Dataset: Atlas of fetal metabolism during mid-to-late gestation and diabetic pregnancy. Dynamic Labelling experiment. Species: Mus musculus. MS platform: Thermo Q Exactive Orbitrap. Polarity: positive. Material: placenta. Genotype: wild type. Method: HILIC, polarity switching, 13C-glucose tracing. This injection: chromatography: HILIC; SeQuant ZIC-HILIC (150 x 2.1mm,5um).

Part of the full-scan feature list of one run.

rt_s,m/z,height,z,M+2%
1231,229.1431,3.2e3,-,-
1231,97.0763,3.1e3,-,-
1234,233.9670,6.0e4,-,-
1234,219.9824,2.1e4,-,-
1234,108.0446,4.4e3,-,-
1234,130.0498,4.3e3,-,-
1234,282.9245,4.1e3,-,-
1234,370.1849,3.3e3,-,-
1234,182.1173,2.9e3,-,-
1237,374.9022,5.5e4,-,-
1237,127.0501,5.8e3,-,-
1237,234.0887,5.3e3,-,-
1241,494.8476,9.6e3,-,-
1241,234.9668,7.4e3,-,-
1241,157.1221,6.7e3,-,-
1241,410.0167,5.1e3,-,-
1241,538.8373,4.9e3,-,-
1241,188.0916,3.9e3,-,-
1241,177.1272,3.7e3,-,-
1241,344.2268,3.6e3,-,-
1241,200.1838,3.3e3,-,-
1241,223.0956,2.9e3,-,-
1244,113.1155,3.5e4,-,-
1244,212.0778,1.4e4,-,-
1244,251.9775,9.1e3,-,-
1244,278.9145,6.6e3,-,-
1244,156.9741,6.5e3,-,-
1244,140.0704,5.8e3,-,-
1244,120.0556,3.9e3,-,-
1244,213.1838,3.8e3,-,-
1244,126.0544,3.1e3,-,-
1247,209.1538,3.6e3,-,-
1247,266.9138,3.3e3,-,-
1247,87.0444,3.1e3,-,-
1247,103.0868,3.1e3,-,-
1250,252.0481,1.2e4,-,-
1250,656.2505,8.9e3,-,-
1250,276.9403,5.5e3,-,-
1250,151.0863,3.4e3,-,-
1254,400.8814,8.6e3,-,-
